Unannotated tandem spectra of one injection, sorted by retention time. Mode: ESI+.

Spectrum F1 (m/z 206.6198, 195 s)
110.0712, 100% | 195.0851, 32% | 129.1040, 22% | 130.0874, 21% | 204.1345, 19% | 111.0741, 16% | 167.0963, 16% | 181.1000, 11% | 192.0751, 10% | 184.9724, 9% | 136.0870, 9% | 147.1147, 9% | 174.9853, 8% | 166.0611, 8% | 150.0636, 7% | 121.0691, 7% | 163.0206, 7% | 178.0571, 7% | 194.0509, 7% | 147.0799, 7% | 141.1037, 6% | 168.0976, 6%

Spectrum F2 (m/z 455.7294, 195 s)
120.0804, 100% | 248.1624, 96% | 235.1075, 65% | 231.1035, 57% | 136.0764, 57% | 159.0759, 56% | 141.0664, 55% | 187.0750, 47% | 147.1130, 40% | 203.1062, 37% | 347.2328, 27% | 129.1030, 25% | 330.1609, 23% | 249.1671, 22% | 263.0964, 22% | 360.1555, 22% | 346.1423, 20% | 183.1123, 19% | 221.1270, 17% | 103.0558, 17% | 232.1116, 16% | 213.0872, 16%

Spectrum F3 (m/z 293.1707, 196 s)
228.1821, 100% | 211.1556, 88% | 256.1771, 78% | 157.1082, 70% | 169.1348, 47% | 112.0884, 45% | 255.1904, 41% | 282.1890, 25% | 215.1395, 22% | 273.2010, 19% | 212.1583, 18% | 229.1878, 17% | 239.1483, 16% | 129.1046, 14% | 196.1431, 14% | 197.1264, 13% | 194.1273, 12% | 257.1807, 12% | 140.0812, 10% | 173.1284, 10% | 240.1802, 9% | 201.1270, 8%

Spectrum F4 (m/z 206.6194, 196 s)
110.0714, 100% | 129.1019, 28% | 130.0862, 16% | 167.0906, 15% | 192.0795, 14% | 195.0891, 14% | 187.1104, 13% | 136.0794, 11% | 147.1112, 9% | 178.0305, 9% | 181.1003, 8% | 138.0702, 8% | 184.9707, 7% | 149.0629, 7% | 105.0755, 7% | 174.9957, 7% | 116.0756, 6% | 178.0638, 6% | 131.0853, 6% | 100.0811, 6% | 149.1074, 6% | 204.1388, 6%

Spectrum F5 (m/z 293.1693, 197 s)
228.1793, 100% | 211.1563, 98% | 157.1104, 65% | 256.1743, 44% | 112.0866, 43% | 169.1327, 32% | 282.1893, 29% | 196.1460, 24% | 175.1228, 21% | 197.1326, 18% | 212.1495, 18% | 173.1217, 17% | 255.1915, 16% | 125.0737, 16% | 239.1554, 16% | 129.1030, 16% | 256.1378, 15% | 156.1146, 15% | 258.1370, 15% | 110.0663, 13% | 196.0645, 13% | 273.2051, 12%

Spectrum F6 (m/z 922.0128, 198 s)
922.0147, 100% | 678.9312, 3% | 677.9680, 2% | 453.9434, 2% | 789.9932, 2% | 253.1318, 2% | 303.1507, 2% | 147.1099, 2% | 790.9898, 2% | 539.2189, 2% | 301.0489, 2% | 249.9279, 2% | 758.6141, 2% | 229.1474, 2% | 518.9691, 2% | 693.7256, 1% | 646.5353, 1% | 374.1509, 1% | 378.0504, 1% | 608.2995, 1%

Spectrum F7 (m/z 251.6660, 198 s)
147.1125, 100% | 130.0871, 89% | 129.1018, 36% | 175.1174, 30% | 110.0704, 29% | 197.1325, 28% | 199.1797, 16% | 215.1355, 15% | 209.1032, 12% | 166.0551, 12% | 131.0878, 11% | 194.1286, 10% | 102.0462, 10% | 236.1305, 9% | 180.0611, 9% | 148.1029, 9% | 102.0583, 9% | 152.1001, 8% | 122.0698, 8% | 185.0994, 8% | 158.0981, 8% | 141.1075, 8%

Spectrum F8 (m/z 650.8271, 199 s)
214.1192, 100% | 186.1254, 21% | 197.0936, 18% | 215.1201, 15% | 169.0986, 14% | 313.1882, 12% | 286.1747, 11% | 232.1396, 9% | 215.1020, 9% | 411.1876, 8% | 329.1464, 7% | 416.2623, 7% | 616.3361, 7% | 545.3071, 6% | 187.1104, 6% | 316.1108, 6% | 245.0762, 6% | 345.2241, 6% | 428.2089, 5% | 268.1654, 5% | 344.1418, 5% | 557.2549, 4%

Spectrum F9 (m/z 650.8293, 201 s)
214.1195, 100% | 186.1232, 29% | 197.0927, 19% | 215.1201, 13% | 169.0977, 12% | 313.1862, 12% | 545.3080, 9% | 416.2572, 8% | 616.3445, 8% | 232.1404, 7% | 245.0798, 7% | 344.1454, 6% | 329.1471, 6% | 175.1198, 5% | 296.1631, 5% | 428.1976, 5% | 316.1143, 5% | 411.1895, 5% | 312.1238, 4% | 345.2250, 4% | 458.1870, 4% | 187.1056, 4%

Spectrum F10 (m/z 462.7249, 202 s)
195.0890, 100% | 178.0586, 51% | 256.1262, 44% | 167.0938, 43% | 274.1383, 37% | 159.0828, 30% | 120.0674, 23% | 147.1169, 17% | 155.0787, 16% | 308.1700, 16% | 110.0627, 14% | 102.0552, 14% | 187.1440, 13% | 308.1439, 11% | 187.1048, 11% | 235.1536, 11% | 199.0704, 10% | 195.0459, 10% | 130.0877, 9% | 280.1729, 9% | 129.0962, 8% | 150.0695, 8%

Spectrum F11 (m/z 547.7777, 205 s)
274.1377, 100% | 256.1294, 61% | 155.0827, 32% | 365.1942, 31% | 159.0791, 24% | 110.0720, 19% | 337.1970, 18% | 195.0859, 16% | 275.1456, 16% | 167.0925, 16% | 478.2756, 16% | 308.1686, 11% | 143.1190, 9% | 481.2013, 9% | 450.2844, 9% | 538.2254, 9% | 120.0674, 9% | 127.0888, 7% | 173.0922, 7% | 366.1905, 7% | 257.1340, 7% | 223.1482, 6%

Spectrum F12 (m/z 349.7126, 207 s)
253.1660, 100% | 270.1932, 39% | 215.1392, 22% | 254.1664, 15% | 211.1500, 14% | 185.1046, 12% | 341.2650, 9% | 299.2209, 9% | 216.1452, 7% | 284.1734, 7% | 120.0805, 5% | 295.1264, 5% | 196.1407, 4% | 115.0833, 4% | 228.1770, 4% | 196.0647, 4% | 271.1810, 4% | 167.0904, 4% | 271.2036, 3% | 183.1460, 3% | 201.1230, 3% | 282.1842, 3%

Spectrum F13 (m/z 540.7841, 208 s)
185.1650, 100% | 213.1603, 37% | 317.2174, 26% | 432.2450, 22% | 147.1141, 19% | 519.2771, 18% | 186.1696, 16% | 120.0805, 14% | 229.1170, 10% | 318.2164, 10% | 203.0664, 10% | 260.1953, 8% | 207.1127, 8% | 332.1152, 7% | 214.1648, 7% | 274.1445, 7% | 130.0838, 7% | 235.1064, 6% | 129.1019, 6% | 304.1236, 6% | 316.1496, 6% | 397.2097, 6%

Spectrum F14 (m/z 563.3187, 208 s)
233.1631, 100% | 120.0814, 72% | 261.1596, 63% | 186.0860, 33% | 232.1258, 25% | 187.1033, 21% | 215.1022, 21% | 240.1339, 18% | 198.0766, 18% | 169.0618, 17% | 303.1642, 15% | 234.1673, 14% | 332.1957, 12% | 300.1513, 12% | 286.1372, 11% | 262.1614, 10% | 121.0860, 9% | 152.0698, 9% | 173.0908, 7% | 141.0635, 7% | 158.0954, 6% | 217.0966, 6%

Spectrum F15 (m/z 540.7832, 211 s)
185.1644, 100% | 317.2167, 39% | 213.1595, 36% | 147.1134, 24% | 120.0807, 23% | 519.2784, 17% | 186.1681, 16% | 432.2421, 15% | 229.1178, 13% | 207.1146, 12% | 130.0874, 12% | 235.1068, 11% | 332.1236, 10% | 203.0646, 10% | 129.1015, 9% | 260.1923, 9% | 518.2984, 8% | 201.1232, 7% | 143.1180, 7% | 298.1389, 6% | 328.1866, 6% | 214.1619, 5%

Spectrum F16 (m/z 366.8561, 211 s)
251.1493, 100% | 110.0728, 55% | 120.0814, 53% | 234.1239, 45% | 147.1150, 31% | 223.1552, 31% | 352.1568, 31% | 166.0642, 27% | 129.1030, 27% | 334.1456, 25% | 350.2275, 22% | 209.1375, 21% | 207.1114, 21% | 237.1387, 21% | 178.1342, 20% | 130.0863, 20% | 235.1175, 15% | 294.1812, 14% | 130.0584, 11% | 138.0691, 11% | 217.0993, 10% | 121.0870, 9%

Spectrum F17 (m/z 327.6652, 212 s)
207.1109, 100% | 159.0905, 63% | 234.1449, 50% | 120.0815, 42% | 144.0812, 22% | 162.0893, 22% | 147.1130, 18% | 216.1362, 16% | 208.1136, 15% | 170.0543, 15% | 130.0659, 14% | 175.0852, 13% | 130.0842, 11% | 129.1053, 11% | 156.0822, 10% | 201.1254, 9% | 171.1181, 9% | 171.0935, 9% | 174.0873, 9% | 141.1033, 9% | 102.0555, 8% | 258.1244, 8%

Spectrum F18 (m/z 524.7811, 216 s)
171.1484, 100% | 136.0763, 93% | 199.1435, 74% | 404.2206, 36% | 175.1186, 31% | 137.0788, 20% | 159.0887, 17% | 284.1387, 16% | 286.1498, 16% | 344.1893, 16% | 172.1525, 15% | 256.1456, 14% | 158.0921, 13% | 125.0692, 12% | 229.1554, 12% | 201.1203, 11% | 261.1246, 11% | 385.1801, 10% | 237.1354, 10% | 233.1199, 9% | 200.1475, 8% | 285.1440, 8%

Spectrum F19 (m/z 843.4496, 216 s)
387.2230, 100% | 843.4524, 41% | 344.1439, 23% | 369.2124, 23% | 388.2300, 19% | 256.1316, 14% | 429.2318, 12% | 500.3178, 11% | 233.1518, 9% | 345.1375, 9% | 215.1414, 9% | 370.2134, 9% | 457.2267, 8% | 155.0799, 7% | 290.1622, 7% | 298.1420, 5% | 316.1481, 5% | 429.1606, 5% | 441.2010, 5% | 185.0543, 4% | 411.2199, 4% | 272.1608, 4%

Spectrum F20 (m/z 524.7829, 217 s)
171.1495, 100% | 136.0757, 98% | 199.1440, 88% | 229.1557, 41% | 404.2261, 32% | 175.1191, 28% | 284.1385, 24% | 256.1444, 17% | 233.1274, 16% | 344.1818, 14% | 125.0696, 13% | 303.1807, 12% | 200.1438, 12% | 159.0956, 12% | 172.1534, 11% | 286.1503, 11% | 261.1280, 11% | 137.0803, 9% | 230.1160, 9% | 362.2066, 9% | 171.1028, 8% | 287.1552, 7%

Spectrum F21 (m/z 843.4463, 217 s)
387.2227, 100% | 344.1471, 27% | 256.1287, 20% | 369.2125, 19% | 388.2294, 14% | 233.1485, 13% | 843.4448, 12% | 155.0799, 9% | 215.1378, 9% | 429.2303, 9% | 457.2271, 7% | 387.1259, 6% | 159.0778, 5% | 257.1301, 4% | 500.2933, 4% | 351.1970, 4% | 430.2261, 4% | 370.2061, 4% | 345.1513, 4% | 412.1926, 4% | 369.1460, 4% | 441.1962, 3%

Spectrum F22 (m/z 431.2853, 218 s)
173.1283, 100% | 201.1236, 47% | 174.1330, 22% | 231.1698, 17% | 110.0713, 12% | 185.1601, 12% | 120.0750, 8% | 130.0480, 6% | 409.2055, 6% | 203.1756, 6% | 213.1633, 6% | 227.1719, 5% | 253.1606, 5% | 129.1053, 5% | 371.1739, 5% | 193.1076, 5% | 265.1311, 5% | 152.1443, 5% | 111.0642, 5% | 337.1230, 5% | 417.1200, 5% | 212.1172, 5%

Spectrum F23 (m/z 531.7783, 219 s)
512.2657, 100% | 335.2351, 48% | 460.2591, 40% | 494.2535, 40% | 476.2429, 39% | 513.2719, 38% | 185.1587, 31% | 208.0676, 31% | 351.2326, 27% | 333.2223, 26% | 213.1645, 23% | 478.2606, 23% | 120.0848, 22% | 209.1364, 19% | 317.2242, 19% | 530.2755, 17% | 477.2500, 16% | 336.2285, 16% | 495.2564, 16% | 353.2388, 16% | 514.2451, 15% | 405.2537, 15%

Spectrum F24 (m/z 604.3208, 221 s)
387.2199, 100% | 369.2168, 74% | 256.1255, 46% | 365.1848, 42% | 233.1459, 41% | 228.1349, 40% | 215.1369, 34% | 272.1621, 33% | 155.0810, 30% | 195.0897, 24% | 478.2619, 24% | 337.2010, 20% | 167.0945, 20% | 388.2208, 20% | 538.2224, 18% | 450.2820, 16% | 110.0712, 16% | 132.1054, 14% | 120.0820, 14% | 308.1695, 13% | 210.1246, 13% | 143.1166, 13%

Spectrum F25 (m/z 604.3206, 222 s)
387.2264, 100% | 369.2109, 69% | 233.1484, 65% | 155.0825, 62% | 365.1951, 56% | 256.1308, 52% | 215.1389, 44% | 167.0940, 39% | 272.1598, 34% | 337.1973, 34% | 228.1345, 30% | 478.2785, 30% | 195.0894, 30% | 132.1025, 24% | 210.1248, 22% | 370.2195, 20% | 450.2697, 16% | 238.1136, 16% | 388.2258, 16% | 308.1702, 14% | 263.1410, 14% | 481.2081, 13%

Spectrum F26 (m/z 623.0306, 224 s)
540.0059, 100% | 623.0319, 91% | 477.9879, 41% | 558.0159, 30% | 455.9885, 21% | 393.9695, 18% | 475.9941, 16% | 415.9727, 15% | 413.9755, 13% | 541.0103, 11% | 331.9523, 10% | 351.9595, 10% | 457.9883, 6% | 289.9452, 5% | 373.9629, 5% | 395.9669, 5% | 269.9397, 5% | 478.9944, 5% | 287.9474, 5% | 353.9487, 5% | 559.0222, 5% | 125.9923, 4%

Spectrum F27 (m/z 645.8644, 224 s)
227.1773, 100% | 199.1799, 55% | 326.2434, 46% | 228.1799, 21% | 588.2885, 17% | 644.0239, 16% | 425.2986, 14% | 171.1499, 13% | 199.1461, 11% | 175.1223, 11% | 213.1651, 10% | 136.0768, 10% | 589.2820, 8% | 185.1672, 7% | 312.2093, 5% | 327.2469, 5% | 171.1134, 5% | 300.1419, 5% | 397.3339, 5% | 303.1774, 5% | 401.1902, 5% | 209.1171, 5%

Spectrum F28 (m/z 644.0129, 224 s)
227.1757, 100% | 199.1814, 91% | 326.2427, 42% | 200.1855, 18% | 228.1800, 18% | 588.2928, 16% | 272.1400, 15% | 136.0735, 14% | 213.1650, 14% | 300.1341, 13% | 175.0842, 12% | 230.1116, 10% | 263.1416, 10% | 401.1646, 10% | 233.1358, 9% | 606.2979, 9% | 185.1657, 9% | 175.1145, 9% | 301.1383, 8% | 235.1288, 8% | 120.0841, 8% | 171.1449, 8%

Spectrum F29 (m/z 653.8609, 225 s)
187.1438, 100% | 227.1747, 86% | 263.1399, 75% | 199.1817, 63% | 226.1532, 47% | 326.2439, 25% | 129.1021, 22% | 330.1667, 22% | 488.2844, 22% | 264.1428, 17% | 171.1490, 15% | 489.2946, 15% | 215.1382, 15% | 136.0809, 13% | 327.2497, 13% | 228.1762, 12% | 622.0338, 12% | 425.3050, 12% | 404.2247, 10% | 346.1270, 10% | 188.1531, 9% | 245.0763, 9%

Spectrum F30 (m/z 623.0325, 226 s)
623.0327, 100% | 540.0074, 95% | 558.0191, 36% | 477.9878, 33% | 475.9936, 25% | 393.9715, 19% | 455.9857, 16% | 413.9780, 16% | 415.9705, 15% | 331.9531, 11% | 351.9617, 9% | 541.0060, 9% | 457.9851, 8% | 289.9453, 7% | 353.9567, 6% | 290.9304, 5% | 478.9850, 5% | 395.9725, 4% | 287.9454, 4% | 391.9752, 4% | 204.9749, 4% | 352.9439, 4%

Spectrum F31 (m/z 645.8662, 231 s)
227.1761, 100% | 199.1784, 75% | 326.2432, 54% | 228.1802, 14% | 644.0024, 14% | 213.1592, 13% | 171.1492, 12% | 136.0709, 12% | 185.1614, 11% | 200.1826, 9% | 554.2473, 9% | 425.3065, 9% | 300.1352, 8% | 327.2509, 8% | 606.2911, 8% | 227.1190, 7% | 397.3110, 7% | 554.2134, 7% | 235.1479, 6% | 281.2241, 6% | 263.1335, 6% | 303.1838, 6%

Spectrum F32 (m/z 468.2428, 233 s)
156.0780, 100% | 110.0716, 79% | 243.1102, 22% | 225.0951, 22% | 468.2382, 12% | 198.1455, 11% | 197.1069, 9% | 157.0754, 7% | 179.0920, 6% | 295.1633, 6% | 183.1157, 5% | 244.1095, 5% | 156.0315, 5% | 166.0864, 4% | 208.0681, 4% | 111.0731, 4% | 136.0753, 4% | 163.0803, 4% | 166.0574, 3% | 237.1506, 3% | 226.1481, 3% | 163.1040, 3%

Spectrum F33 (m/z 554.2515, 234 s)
552.2322, 100% | 148.0039, 87% | 427.2434, 60% | 429.2628, 48% | 411.2509, 45% | 518.2478, 38% | 536.2532, 32% | 536.2156, 30% | 500.2202, 27% | 534.2317, 26% | 518.1909, 21% | 393.2350, 20% | 519.2526, 15% | 482.2447, 14% | 537.2411, 11% | 335.2340, 11% | 516.2465, 11% | 409.2279, 10% | 211.1517, 10% | 538.2405, 10% | 447.2698, 9% | 227.1202, 9%

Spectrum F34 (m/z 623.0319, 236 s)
540.0052, 100% | 623.0325, 97% | 477.9881, 37% | 558.0148, 32% | 393.9694, 25% | 475.9936, 22% | 455.9870, 21% | 413.9780, 15% | 415.9731, 14% | 331.9531, 13% | 541.0076, 12% | 351.9615, 9% | 457.9827, 6% | 478.9883, 5% | 289.9431, 5% | 269.9378, 5% | 373.9598, 4% | 395.9682, 4% | 290.9312, 4% | 559.0222, 4% | 353.9488, 4% | 329.9577, 3%

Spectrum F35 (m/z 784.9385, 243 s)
538.2790, 100% | 462.2659, 89% | 480.2759, 36% | 539.2826, 29% | 463.2656, 26% | 520.2696, 25% | 498.2879, 23% | 337.2527, 15% | 481.2824, 12% | 413.2613, 10% | 502.2581, 9% | 540.2801, 9% | 516.2950, 8% | 464.2693, 8% | 499.2928, 6% | 338.2493, 4% | 521.2469, 4% | 521.2785, 4% | 482.2794, 4% | 395.2534, 4% | 517.3055, 3% | 484.2478, 3%

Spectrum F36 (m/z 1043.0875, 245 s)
538.2815, 100% | 498.2872, 97% | 462.2646, 84% | 480.2761, 72% | 1031.5916, 63% | 516.2992, 57% | 1032.5986, 40% | 539.2836, 33% | 499.2917, 28% | 463.2698, 26% | 517.3025, 23% | 481.2814, 21% | 1033.5920, 20% | 500.2924, 11% | 518.3019, 9% | 464.2698, 8% | 1034.6001, 8% | 337.2505, 7% | 520.2667, 6% | 482.2731, 6% | 533.3227, 6% | 1013.5886, 6%

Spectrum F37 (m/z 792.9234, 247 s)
462.2651, 100% | 480.2780, 35% | 463.2710, 30% | 337.2497, 17% | 498.2885, 16% | 500.2148, 13% | 481.2807, 13% | 538.2800, 12% | 464.2672, 10% | 338.2570, 6% | 554.2425, 6% | 518.2278, 6% | 516.3011, 5% | 319.2469, 5% | 499.2876, 4% | 463.2105, 4% | 227.1431, 4% | 520.2719, 4% | 501.2211, 3% | 208.0596, 3%

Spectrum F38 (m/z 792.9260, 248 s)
462.2650, 100% | 480.2756, 34% | 463.2715, 32% | 337.2496, 18% | 538.2817, 14% | 498.2917, 13% | 500.2117, 11% | 554.2536, 9% | 464.2681, 9% | 481.2820, 7% | 501.2156, 6% | 516.2866, 4% | 518.2262, 4% | 520.2677, 4% | 338.2567, 3% | 319.2368, 3% | 502.2223, 3% | 536.2368, 3% | 499.2853, 3%

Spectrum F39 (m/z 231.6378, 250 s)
126.0228, 100% | 145.1020, 25% | 159.1196, 24% | 199.1507, 16% | 108.0159, 14% | 119.0890, 14% | 213.1653, 14% | 185.1322, 14% | 147.1139, 13% | 171.1216, 12% | 131.0912, 12% | 201.1628, 12% | 143.0889, 12% | 155.0875, 10% | 197.1211, 10% | 183.1178, 10% | 209.1306, 10% | 227.1697, 9% | 175.1485, 9% | 211.1477, 9% | 134.0922, 8% | 181.0937, 8%

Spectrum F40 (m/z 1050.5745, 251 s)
462.2657, 100% | 498.2863, 81% | 480.2787, 78% | 538.2800, 69% | 516.3024, 58% | 1031.5970, 33% | 463.2706, 29% | 481.2784, 22% | 499.2899, 22% | 1032.6053, 20% | 539.2814, 18% | 517.2994, 16% | 1033.5892, 12% | 1033.5323, 11% | 500.2916, 10% | 533.3248, 9% | 337.2479, 8% | 464.2548, 7% | 1034.5332, 7% | 520.2495, 6% | 540.2900, 6% | 482.2856, 6%

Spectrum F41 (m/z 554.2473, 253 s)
554.2466, 100% | 536.2344, 13% | 184.0751, 7% | 518.2202, 5% | 537.2396, 4% | 500.2118, 2% | 519.2209, 2% | 537.2004, 2% | 148.0053, 2% | 462.2656, 1% | 538.2097, 1% | 501.2211, 1% | 337.2385, 1% | 534.3284, 1% | 207.1383, 1% | 147.0552, 1% | 309.1646, 1% | 183.0834, 1% | 184.0406, 1%

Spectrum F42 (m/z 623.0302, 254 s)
623.0310, 100% | 540.0047, 98% | 477.9891, 41% | 558.0168, 33% | 475.9936, 24% | 393.9698, 21% | 455.9878, 20% | 415.9733, 16% | 413.9767, 14% | 541.0078, 12% | 331.9546, 11% | 351.9596, 8% | 457.9849, 8% | 289.9441, 6% | 478.9876, 6% | 353.9543, 6% | 329.9589, 4% | 287.9507, 4% | 290.9279, 4% | 373.9611, 4% | 291.9381, 4% | 333.9522, 4%

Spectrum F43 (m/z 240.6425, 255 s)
126.0219, 100% | 199.1493, 28% | 145.1027, 24% | 143.0870, 19% | 157.1020, 14% | 185.1295, 13% | 209.1330, 13% | 195.1168, 12% | 171.1184, 12% | 159.1098, 12% | 121.1004, 11% | 187.1477, 11% | 213.1676, 11% | 131.0825, 10% | 119.0865, 10% | 183.1207, 9% | 211.1485, 9% | 108.0115, 9% | 147.1160, 9% | 201.1648, 8% | 237.1662, 8% | 169.1009, 8%

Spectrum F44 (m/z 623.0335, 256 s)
540.0055, 100% | 623.0314, 98% | 477.9899, 40% | 558.0182, 35% | 475.9929, 26% | 393.9704, 23% | 455.9886, 20% | 413.9760, 17% | 415.9747, 15% | 541.0102, 13% | 331.9554, 12% | 351.9615, 10% | 457.9873, 8% | 289.9447, 7% | 291.9378, 6% | 395.9639, 5% | 478.9804, 5% | 353.9562, 5% | 333.9504, 5% | 287.9477, 5% | 290.9266, 5% | 329.9549, 4%

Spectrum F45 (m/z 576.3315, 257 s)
462.2637, 100% | 337.2529, 53% | 463.2742, 48% | 227.1440, 21% | 338.2615, 18% | 319.2407, 17% | 320.2460, 15% | 126.0204, 13% | 208.0700, 13% | 185.1362, 13% | 554.2470, 12% | 480.2790, 12% | 184.0762, 11% | 201.1611, 9% | 209.1272, 7% | 498.2840, 7% | 159.1183, 6% | 197.1302, 6% | 227.1207, 6% | 199.1445, 5% | 482.2660, 5% | 464.2627, 5%

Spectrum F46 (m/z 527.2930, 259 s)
462.2650, 100% | 148.0052, 47% | 337.2514, 44% | 502.2549, 37% | 413.2662, 30% | 484.2429, 30% | 463.2706, 29% | 520.2712, 28% | 395.2477, 16% | 227.1466, 14% | 208.0576, 14% | 464.2698, 12% | 414.2692, 12% | 485.2523, 12% | 126.0202, 11% | 480.2835, 10% | 319.2331, 10% | 521.2582, 9% | 503.2631, 9% | 338.2489, 8% | 199.1513, 8% | 184.0773, 7%

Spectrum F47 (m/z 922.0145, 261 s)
922.0117, 100% | 462.2641, 24% | 462.2238, 6% | 554.2310, 5% | 463.2701, 5% | 337.2533, 5% | 480.2787, 4% | 789.9969, 3% | 560.2587, 3% | 499.2804, 3% | 227.1443, 3% | 200.1102, 3% | 302.1009, 2% | 464.2569, 2% | 538.2845, 2% | 497.2093, 2% | 539.2625, 2% | 534.2007, 2% | 555.2508, 2% | 413.2551, 2% | 462.1747, 2% | 185.1269, 2%

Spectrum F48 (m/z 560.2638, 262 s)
560.2660, 100% | 558.2134, 8% | 524.2434, 7% | 554.2133, 6% | 554.2479, 6% | 557.2400, 6% | 506.2244, 6% | 555.2533, 6% | 558.2500, 5% | 383.2783, 5% | 337.2392, 4% | 525.2318, 4% | 147.1121, 4% | 381.2489, 3% | 516.2131, 3% | 508.2316, 3% | 319.1989, 3% | 231.1863, 3% | 522.2330, 3% | 558.1670, 3% | 126.0237, 2% | 233.1446, 2%

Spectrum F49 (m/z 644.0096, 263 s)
554.2454, 100% | 554.1844, 27% | 555.2357, 15% | 462.2653, 8% | 572.2623, 7% | 555.1335, 6% | 554.1089, 6% | 556.2235, 6% | 573.2540, 6% | 556.2519, 6% | 555.1693, 5% | 536.2352, 5% | 240.1388, 5% | 246.2465, 5% | 432.1926, 5% | 208.0635, 4% | 471.2505, 4% | 555.1033, 4% | 231.1555, 4% | 254.1832, 4% | 557.2973, 4% | 521.2802, 4%

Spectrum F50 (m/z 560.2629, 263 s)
560.2645, 100% | 554.2462, 8% | 524.2267, 6% | 337.2484, 5% | 558.2559, 5% | 524.2584, 4% | 558.2224, 4% | 542.2750, 4% | 383.2715, 4% | 516.1749, 4% | 526.2368, 3% | 381.2643, 3% | 208.0544, 3% | 557.2566, 3% | 201.1728, 3% | 557.2826, 3% | 148.0045, 3% | 242.0149, 3% | 133.1044, 3% | 225.1664, 2% | 227.1264, 2% | 554.1807, 2%

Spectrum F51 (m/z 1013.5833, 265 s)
462.2635, 100% | 498.2896, 53% | 480.2740, 52% | 463.2693, 22% | 337.2504, 21% | 481.2880, 20% | 499.2903, 18% | 464.2750, 10% | 499.2552, 9% | 516.2936, 9% | 338.2596, 6% | 482.2899, 5% | 517.2949, 5% | 309.2671, 5% | 538.2780, 4% | 500.2957, 4% | 337.2075, 4% | 560.2819, 4% | 352.1618, 4% | 320.2460, 3% | 355.2663, 3% | 356.2614, 3%

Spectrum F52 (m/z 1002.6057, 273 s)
464.2813, 100% | 465.2846, 32% | 482.2914, 14% | 466.2826, 10% | 483.2958, 5% | 500.3021, 4%

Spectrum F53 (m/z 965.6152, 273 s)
412.2829, 100% | 430.2933, 70% | 464.2812, 46% | 413.2858, 30% | 466.3132, 28% | 448.3036, 24% | 431.2967, 20% | 337.2510, 18% | 465.2846, 14% | 482.2935, 8% | 467.3177, 7% | 449.3064, 7% | 500.3047, 7% | 338.2547, 5% | 414.2909, 5% | 319.2395, 4%

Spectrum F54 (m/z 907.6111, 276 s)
464.2815, 100% | 354.2769, 54% | 372.2882, 35% | 465.2844, 31% | 408.3090, 16% | 482.2881, 15% | 355.2800, 15% | 337.2505, 14% | 500.3026, 11% | 466.2825, 9% | 373.2905, 8% | 390.2977, 8% | 483.2986, 5% | 409.3158, 5% | 339.2674, 5% | 501.3110, 4% | 391.3046, 3% | 354.1735, 3%

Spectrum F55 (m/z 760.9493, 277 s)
464.2815, 100% | 522.2856, 82% | 504.2750, 29% | 465.2872, 29% | 523.2880, 27% | 500.3080, 16% | 482.2938, 15% | 397.2718, 10% | 466.2880, 9% | 486.2631, 9% | 524.2906, 8% | 505.2802, 8% | 339.2677, 5% | 483.3000, 5% | 487.2661, 4% | 522.1647, 4% | 506.2773, 4% | 501.3061, 4% | 398.2758, 3%

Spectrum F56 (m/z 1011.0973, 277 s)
522.2848, 100% | 500.3042, 96% | 464.2818, 93% | 482.2921, 50% | 523.2873, 33% | 465.2847, 29% | 501.3084, 28% | 999.6044, 17% | 483.2933, 14% | 1000.6060, 12% | 462.2695, 11% | 524.2847, 11% | 502.3034, 9% | 480.2755, 9% | 498.2865, 9% | 466.2897, 8% | 504.2723, 8% | 516.2943, 5% | 1001.6116, 4% | 484.2961, 4% | 482.1963, 4%

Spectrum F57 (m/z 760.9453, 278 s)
464.2816, 100% | 522.2847, 82% | 465.2842, 31% | 504.2744, 28% | 523.2884, 25% | 482.2922, 16% | 500.3019, 16% | 397.2723, 9% | 466.2796, 9% | 524.2871, 8% | 505.2751, 8% | 486.2614, 8% | 483.2983, 5% | 501.3043, 5% | 339.2661, 4% | 462.2617, 3%

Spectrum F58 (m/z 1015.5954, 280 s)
464.2807, 100% | 465.2848, 32% | 462.2648, 29% | 522.2855, 27% | 500.3048, 18% | 482.2909, 18% | 523.2877, 12% | 480.2737, 12% | 466.2845, 10% | 463.2681, 9% | 483.2958, 8% | 498.2880, 7% | 501.3064, 7% | 504.2772, 7% | 524.2823, 6% | 965.5209, 4% | 337.2498, 3% | 339.2667, 3% | 505.2783, 3% | 481.2704, 3% | 486.2592, 3%

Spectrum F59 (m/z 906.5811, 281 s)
464.2814, 100% | 465.2870, 23% | 482.2865, 12% | 500.3033, 10% | 466.2750, 9% | 339.2641, 7% | 354.2743, 5% | 483.2952, 4% | 372.2700, 4%

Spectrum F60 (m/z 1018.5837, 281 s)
522.2855, 100% | 464.2811, 92% | 500.3033, 75% | 482.2906, 41% | 462.2672, 25% | 501.3091, 23% | 465.2845, 23% | 498.2877, 21% | 523.2913, 18% | 480.2742, 17% | 516.2982, 14% | 483.2943, 13% | 463.2694, 9% | 466.2865, 8% | 504.2741, 7% | 481.2800, 7% | 999.6055, 6% | 499.2916, 6% | 502.3080, 6% | 1015.6064, 6% | 517.3081, 4% | 524.2816, 4%

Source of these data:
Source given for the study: animalia
MS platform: maXis
Preparation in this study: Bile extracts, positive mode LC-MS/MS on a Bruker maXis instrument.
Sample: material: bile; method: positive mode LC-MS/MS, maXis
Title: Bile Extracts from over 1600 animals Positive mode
